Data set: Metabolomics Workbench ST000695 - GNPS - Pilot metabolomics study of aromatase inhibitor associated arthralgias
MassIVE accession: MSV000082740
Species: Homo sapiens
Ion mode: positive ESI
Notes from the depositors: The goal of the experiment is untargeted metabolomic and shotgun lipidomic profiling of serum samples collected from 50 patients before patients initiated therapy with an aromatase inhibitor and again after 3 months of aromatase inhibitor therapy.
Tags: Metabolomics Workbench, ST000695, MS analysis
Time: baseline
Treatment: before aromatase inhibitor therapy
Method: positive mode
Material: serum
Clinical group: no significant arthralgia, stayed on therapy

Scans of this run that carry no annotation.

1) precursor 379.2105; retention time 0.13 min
149.0136[216];154.9261[98];172.9317[104];196.9387[93];214.9401[999];232.9524[169];251.1814[135];256.9506[258];257.0077[51];258.9388[477];274.9883[126];275.9642[63];276.9542[158];308.2061[150];318.9784[101];326.2093[581];344.2224[123];362.2306[528]

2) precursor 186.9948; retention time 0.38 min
104.9924[999];112.8956[163];186.9949[218]

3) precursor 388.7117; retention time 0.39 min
96.9214[101];112.8950[636];114.8931[999];116.8908[305];129.0518[165];166.9546[331];208.0059[37];208.9657[111];254.8554[341];260.9234[41];270.8297[345];272.8264[339];288.7970[174];290.7924[219];306.7398[120];306.9070[90];328.7753[47];371.3292[49]

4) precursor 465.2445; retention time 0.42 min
120.9658[55];136.9399[604];202.9688[183];218.9436[460];284.9726[288];300.9474[955];366.9737[48];382.9464[101];465.2455[999]

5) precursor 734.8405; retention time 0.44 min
112.8950[118];136.9426[90];234.9133[92];234.9263[151];276.9004[221];292.8768[802];308.8497[144];316.9213[243];440.9136[107];456.8693[131];472.8576[144];538.8859[423];554.8539[550];570.8167[98];570.8536[207];580.8956[98];636.8720[482];734.8311[999]

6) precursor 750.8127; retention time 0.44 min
136.9376[172];218.9444[192];234.9200[267];292.8757[999];308.8474[274];316.9131[208];374.8788[127];472.8549[454];488.8391[196];554.8481[264];554.8693[242];570.8276[548];586.8004[154];594.8750[182];652.8077[191];652.8318[211];733.4659[190];750.8144[993]

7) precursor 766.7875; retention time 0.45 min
218.9450[155];234.9163[276];292.8758[751];308.8471[320];316.9208[276];332.8957[245];374.8665[143];390.8526[162];472.8569[536];488.8143[195];488.8350[423];570.8092[147];570.8399[272];586.8009[338];594.8641[150];602.7684[121];668.8058[429];766.7865[999]

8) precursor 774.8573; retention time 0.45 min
136.9398[186];218.9440[271];234.9175[300];300.9439[259];316.9203[839];332.8949[182];398.9241[262];414.9005[207];480.9226[240];496.8973[692];512.8719[176];578.9018[481];594.8732[612];610.8409[71];610.8782[51];676.8789[385];692.8593[45];774.8576[999]

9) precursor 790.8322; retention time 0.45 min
136.9407[177];218.9435[253];234.9154[402];300.9424[78];300.9501[49];316.9187[813];332.8961[454];398.9215[278];414.8967[540];496.8994[600];512.8738[798];594.8752[791];610.8559[794];692.8420[179];692.8756[147];730.7374[79];741.4334[100];790.8268[999]

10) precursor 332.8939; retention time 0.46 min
136.9400[999];234.9170[737];332.8947[196]

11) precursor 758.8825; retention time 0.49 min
184.0687[107];218.9441[176];300.9449[411];316.9177[774];398.9239[316];480.9177[520];562.7632[375];578.9288[999];758.8727[871]

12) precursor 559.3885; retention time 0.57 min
59.0541[34];89.0587[24];117.0911[34];133.0877[30];147.1043[42];159.1424[24];175.1309[39];221.1377[29];233.1702[25];425.1324[77];453.1645[999];453.2094[29];542.3681[26];542.3942[98];542.4146[58];550.8917[64];559.3911[381]

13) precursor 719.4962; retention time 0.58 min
404.1978[23];415.2109[127];425.0978[33];425.1410[129];427.1333[21];432.2281[45];432.2486[21];437.1937[69];453.1658[999];454.1575[25];454.1774[78];455.1668[291];621.3681[23];624.3726[23];659.1538[24];719.4943[472]

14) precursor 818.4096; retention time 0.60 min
119.0851[107];135.0798[28];281.1382[54];387.1800[209];404.2057[103];415.2113[999];432.2375[445];818.4117[148]

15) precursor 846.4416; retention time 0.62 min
119.0856[123];135.0802[40];281.1382[88];295.1174[21];397.2000[21];415.2100[999];432.2370[403];846.4402[150]

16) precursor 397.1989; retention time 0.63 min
91.0584[26];119.0857[896];133.0690[93];183.1147[55];195.0310[38];196.1254[25];397.1963[999]

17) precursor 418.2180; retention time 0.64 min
91.0531[29];92.0574[29];117.0744[44];119.0854[865];120.0882[500];121.0922[165];122.0945[84];122.1049[33];133.0612[87];135.0805[211];136.0802[24];136.0917[47];138.0862[24];147.0612[37];229.1416[31];345.1382[38];401.1888[61];418.2242[999]

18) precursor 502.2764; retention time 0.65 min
88.0766[127];119.0838[51];135.0810[17];281.1315[37];415.2090[172];467.3654[48];485.3492[16];502.2816[999]

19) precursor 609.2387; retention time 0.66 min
116.9679[78];195.0356[999];609.2402[323]

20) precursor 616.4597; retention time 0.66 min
59.0515[24];117.0897[31];145.1206[11];175.1315[50];189.1441[19];202.2122[12];233.1711[43];239.1398[10];283.1799[12];291.2188[26];407.3022[12];415.2647[16];454.1770[25];557.1818[18];597.4979[11];599.4368[235];599.4866[11];616.4596[999]

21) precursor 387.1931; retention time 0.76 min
83.0484[55];105.0714[29];175.0149[331];231.0762[65];275.0656[116];313.1216[59];314.1181[82];331.1312[999];370.1840[159];387.1960[914]

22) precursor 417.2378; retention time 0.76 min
69.0346[24];91.0551[30];107.0840[28];108.0897[29];117.0681[25];119.0857[999];120.0889[682];121.0924[165];133.0636[26];134.0687[24];135.0791[119];136.0832[72];137.0866[31];282.1387[32];283.1487[50];297.1310[30]

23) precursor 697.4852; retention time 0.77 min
101.0953[20];119.0839[11];133.0864[32];159.1374[15];191.1366[15];203.1647[16];283.2104[29];415.2175[11];416.2074[11];416.2354[11];437.1869[89];453.1348[11];453.1659[122];454.1854[15];455.1393[18];688.9789[36];690.4732[14];697.4868[999]

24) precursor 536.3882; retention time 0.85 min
89.0602[72];122.0825[69];133.0831[54];145.1201[75];147.0980[85];159.1377[49];235.1738[84];395.1027[171];438.1879[90];438.2066[115];451.1704[100];453.1671[125];454.1741[999];476.1609[117];519.1376[107];519.2263[492];527.8786[305];536.3892[896]

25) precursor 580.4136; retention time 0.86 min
59.0512[25];89.0611[62];101.0954[27];103.0730[27];119.0838[30];133.0840[75];145.1226[39];147.1010[29];159.1396[46];177.1108[47];191.1287[49];203.1669[41];335.2446[25];415.2184[38];520.1949[58];563.2640[64];571.9053[142];580.4161[999]

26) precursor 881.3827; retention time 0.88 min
453.1689[134];467.1843[999]

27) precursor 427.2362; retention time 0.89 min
59.0629[377];60.0596[11];237.1816[10];284.1769[83];409.3082[21];409.3353[14];410.2762[72];410.3200[90];427.2361[999]

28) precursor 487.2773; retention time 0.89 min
59.0624[118];195.0397[36];467.1853[14];470.2056[28];487.2842[999]

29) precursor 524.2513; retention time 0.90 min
321.0266[23];331.1305[103];377.0913[59];387.1915[67];394.0891[26];395.0991[167];433.1494[60];450.1533[22];451.1594[999];507.2210[54];524.2534[123]

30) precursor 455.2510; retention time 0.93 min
59.0623[311];119.0865[15];420.3320[13];455.2532[999]

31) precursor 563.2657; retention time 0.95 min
59.0622[135];89.0604[7];116.9707[10];133.0846[10];195.0368[161];393.0773[7];417.0424[7];442.9678[10];459.1736[38];483.4132[18];503.1165[5];505.1620[8];507.2116[5];527.1065[25];546.2439[8];563.2645[999]

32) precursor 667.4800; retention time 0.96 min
87.0833[14];89.0578[14];103.0787[26];133.0825[15];145.1173[19];147.0995[17];159.1413[24];189.1453[20];191.1318[22];195.0332[48];253.0888[78];437.1971[26];453.1681[26];473.2603[118];473.2924[23];650.2934[79];658.9717[79];667.4779[999]

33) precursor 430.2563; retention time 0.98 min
105.0726[20];111.0492[23];119.0846[36];133.0647[999];151.0742[27];251.1268[843];261.1140[21];263.1251[21];263.1383[25];279.1232[189];385.1968[89];385.2112[45];395.1877[32];413.1976[240];430.2582[712]

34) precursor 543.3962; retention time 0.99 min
59.0561[86];104.1075[124];125.0002[71];159.1423[74];184.0735[619];185.0776[191];414.0565[71];437.1933[134];469.1234[155];470.1204[415];483.1700[56];487.1057[908];525.1879[53];525.3160[140];526.1825[788];526.3788[51];534.8912[271];543.3985[999]

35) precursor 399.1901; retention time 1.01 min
83.0546[32];119.0861[281];128.0605[38];129.0735[31];175.0159[44];227.0493[93];235.1526[38];253.1594[26];256.9660[67];283.1121[49];287.0659[220];296.2851[29];299.1628[29];338.9602[46];343.1318[999];347.9180[31];357.2340[24];399.1940[613]

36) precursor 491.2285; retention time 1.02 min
59.0636[196];59.0791[26];491.2301[999]

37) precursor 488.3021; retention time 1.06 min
119.0878[342];133.0613[59];133.0705[59];157.1023[85];195.0381[95];235.0903[78];249.1056[81];277.1073[127];309.1651[120];425.2313[516];453.2193[109];471.2130[74];471.2360[37];471.2789[37];471.3341[111];488.2983[999]

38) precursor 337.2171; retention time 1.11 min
59.0631[999];131.0866[36];133.0638[383];134.0864[37];159.1175[160];174.9203[42];201.0478[179];216.9478[186];277.0316[369];279.0909[291];279.1024[53]

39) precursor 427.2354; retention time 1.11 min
59.0623[344];119.0854[14];409.2869[34];410.2831[146];427.2341[999]

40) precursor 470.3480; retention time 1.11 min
59.0530[180];184.0759[378];185.0728[339];186.0794[240];205.1893[168];219.1657[130];389.3397[794];389.3555[260];399.3179[293];417.3128[240];417.3315[180];417.3610[300];435.3286[708];435.3510[695];452.2929[437];453.3120[999];453.3667[687];461.8340[153]

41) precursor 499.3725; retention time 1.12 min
59.0508[40];59.0650[148];103.0776[12];159.1336[59];439.1872[73];490.8577[336];499.3694[999]

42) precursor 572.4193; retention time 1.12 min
59.0540[243];89.0583[334];133.0882[347];159.1412[160];177.1113[302];203.1641[109];217.1869[100];221.1477[126];229.2195[77];274.2781[225];351.2333[95];358.7585[96];415.2542[802];537.4004[118];555.3832[80];555.4086[999];555.4351[200];563.9021[515]

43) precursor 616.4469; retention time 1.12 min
59.0521[12];103.0741[12];133.0861[40];159.1359[24];177.1113[42];229.2169[9];265.1607[13];459.2743[71];498.1504[55];500.2468[13];556.2458[9];556.2784[19];557.1635[327];599.3965[14];599.4307[49];599.4453[23];607.9346[34];616.4522[999]

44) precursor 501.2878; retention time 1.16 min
59.0623[36];59.0685[48];104.9919[16];419.1834[415];440.9484[98];456.2888[333];483.2770[68];501.2898[999]

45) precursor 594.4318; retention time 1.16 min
59.0510[23];89.0599[29];103.0741[25];133.0866[24];159.1369[46];195.0306[28];196.0370[25];235.1552[21];279.1511[31];281.2485[39];299.2569[40];316.2884[26];319.2724[28];532.2773[60];576.3804[37];577.2759[130];585.9160[99];594.4307[999]

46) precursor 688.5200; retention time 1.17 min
59.0519[11];115.1116[21];145.1200[10];149.0202[9];159.1369[34];173.1550[14];184.0729[9];261.2104[11];274.2729[344];494.3250[112];597.2358[15];615.2568[8];653.2993[107];671.2976[14];671.4850[31];671.5046[35];688.5213[999]

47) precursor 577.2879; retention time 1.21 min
59.0613[76];133.0849[27];195.0345[98];301.1365[27];481.1563[17];516.9431[35];517.1790[53];560.3910[200];577.2902[999]

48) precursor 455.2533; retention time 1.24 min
59.0631[815];159.1350[18];375.0039[42];395.2022[58];446.8212[92];455.2505[999]

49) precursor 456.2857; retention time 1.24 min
59.0623[172];60.0611[22];60.0688[8];98.0950[42];156.1372[183];251.1999[10];279.2307[22];397.1996[72];398.2446[26];421.3391[40];439.2986[27];447.8284[62];456.2857[999]

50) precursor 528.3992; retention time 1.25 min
119.0824[16];125.0013[34];184.0814[204];191.1233[83];203.1271[64];205.1434[65];251.1954[95];279.2302[75];297.2241[78];371.2396[116];387.2895[89];475.3608[131];493.3817[67];511.3198[68];511.3515[358];511.3900[68];519.8875[206];528.4043[999]

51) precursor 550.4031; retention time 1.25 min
59.0554[125];89.0633[64];119.0844[209];195.0386[57];205.1505[39];265.1082[269];265.1242[44];292.7253[23];321.7372[73];399.1695[27];477.2151[149];533.2389[346];533.2574[745];533.2969[63];541.8990[301];550.4036[999]

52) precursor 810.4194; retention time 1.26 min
263.1260[48];397.2010[683];557.1587[28];616.1760[999]

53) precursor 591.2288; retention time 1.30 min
59.0636[58];104.1080[50];105.1105[26];116.9664[99];133.0873[20];195.0359[999];393.0827[59];416.2176[54];449.1461[152];531.2468[134];532.2521[558];533.3510[56];574.2202[47];591.2295[204]

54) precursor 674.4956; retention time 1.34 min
89.0605[10];133.0876[17];415.2508[15];503.3031[47];503.3145[49];545.1663[25];614.1701[141];614.2141[27];616.1760[233];657.2985[9];657.4359[28];657.4590[37];674.4960[999]

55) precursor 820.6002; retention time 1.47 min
89.0601[8];133.0865[22];177.1129[16];483.2472[20];518.3214[27];542.3218[181];635.3847[117];803.5709[12];820.5992[999]

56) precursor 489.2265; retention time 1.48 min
59.0626[293];105.0701[29];119.0847[40];133.0633[24];134.0801[8];195.0390[22];232.0995[7];249.1097[29];369.1580[53];392.3488[40];416.2185[24];472.3412[20];489.2293[999]

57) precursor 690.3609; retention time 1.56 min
133.0846[23];184.0744[352];217.0208[28];478.3299[36];496.3390[999];503.3101[53];504.3020[61];504.3296[24];505.3088[91];630.1814[33];673.4842[20]

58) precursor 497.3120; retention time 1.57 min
86.0981[31];104.1079[32];125.0003[45];184.0736[999];185.0766[288];479.3318[121]

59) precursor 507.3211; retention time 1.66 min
86.0986[35];104.1087[120];125.0008[92];166.0645[39];184.0721[370];195.0341[28];313.2722[150];330.0284[41];459.2417[296];459.2626[82];459.2789[32];462.2796[43];478.3217[187];478.3438[44];480.3099[44];496.3357[999];498.3226[83];507.3268[787]

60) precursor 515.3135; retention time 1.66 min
104.1093[107];162.9466[22];181.0252[11];184.0768[16];192.9591[14];313.2697[25];329.2093[20];330.2126[29];346.9603[12];359.1879[15];419.1891[13];431.1837[49];475.2083[28];478.2566[59];478.3286[136];485.7801[68];496.3382[39];515.3141[999]

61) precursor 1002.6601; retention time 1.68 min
184.0715[10];313.2693[9];459.2508[19];478.3200[6];478.3385[20];496.3353[113];498.3447[12];510.3442[6];510.3607[35];518.3221[108];534.2861[9];534.3004[19];669.3420[13];754.9873[30];910.5434[8];991.6620[200];992.6750[12];1002.6573[999]

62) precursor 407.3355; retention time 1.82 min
59.0619[70];89.0606[195];133.0879[238];141.0573[43];151.1107[67];153.1238[90];155.0114[68];177.1119[202];207.0310[131];223.0597[54];239.1468[999];261.2267[29];282.0555[204];326.2354[164];347.1692[170];362.2464[69];362.2618[69];407.3306[673]

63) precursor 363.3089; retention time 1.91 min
59.0625[84];89.0611[193];133.0876[126];195.1200[555];213.0165[41];251.0516[74];252.1989[124];286.2233[333];286.2352[48];303.2169[999];309.2311[132];321.2350[168];327.2292[45];327.2429[28];328.2329[113];328.2765[51];346.2665[163];363.3056[659]

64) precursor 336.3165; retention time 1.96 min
89.0603[243];133.0866[79];151.0965[999];301.2950[22];319.2871[480];336.3199[415]

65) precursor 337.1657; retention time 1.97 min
89.0601[59];122.9744[59];124.9902[40];151.0066[48];151.0971[256];152.1022[131];156.9772[74];170.9950[162];185.0107[74];211.0256[52];225.0411[118];239.0591[84];253.0718[41];279.0964[71];319.1948[137];320.2884[155];335.1497[84];337.1671[999]

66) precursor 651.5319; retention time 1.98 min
59.0619[129];184.0765[36];195.0406[57];237.0834[20];272.2608[13];371.1462[20];411.0939[30];457.3314[17];467.1480[40];468.1617[72];499.2782[24];578.2554[101];578.2773[32];591.3787[32];595.2615[52];634.3371[20];634.3967[33];651.5319[999]

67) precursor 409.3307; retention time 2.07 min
71.0913[132];133.1036[70];141.1664[57];149.0227[59];151.0772[144];165.0905[166];177.0915[137];178.0174[48];179.1040[128];195.0999[51];201.1297[86];215.1227[53];223.1359[54];247.1733[57];251.1688[77];289.2238[103];391.3303[120];409.3362[999]

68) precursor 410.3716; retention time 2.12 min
57.0743[23];59.0625[483];113.1348[16];115.0775[40];145.0880[18];149.0230[363];167.0322[27];261.1487[65];279.1600[28];347.3339[16];352.3308[21];357.2741[12];366.1748[13];369.2221[34];375.2545[67];393.2290[149];393.2619[22];410.3722[999]

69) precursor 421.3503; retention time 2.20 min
89.0612[141];129.0167[52];133.0871[250];133.0994[53];186.0794[282];239.1468[999];256.9996[321];257.0167[74];330.1658[83];338.9607[169];361.1881[44];404.2171[46];404.2477[69];421.3444[888]

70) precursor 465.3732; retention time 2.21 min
59.0604[38];195.0318[104];235.1490[171];283.1784[209];293.3257[43];311.3060[132];311.3234[132];345.2127[999];363.2348[47];405.1680[475];443.3342[105];447.2999[158];447.3167[158];465.3675[295]

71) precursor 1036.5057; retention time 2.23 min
119.0862[39];263.1296[21];307.1173[20];397.2021[61];411.1794[28];531.2750[999];548.3007[363];1036.5077[231]

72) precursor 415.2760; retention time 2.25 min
119.0864[58];295.1944[999];313.2048[229];355.2173[194];373.2251[40];415.2812[626]

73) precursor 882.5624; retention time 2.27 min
195.1220[351];377.3262[604];394.3512[999];531.2705[49];532.2781[87];533.2781[74];549.3076[24];550.3003[55];882.5646[132]

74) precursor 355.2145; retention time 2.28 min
295.1945[999];313.2083[248]
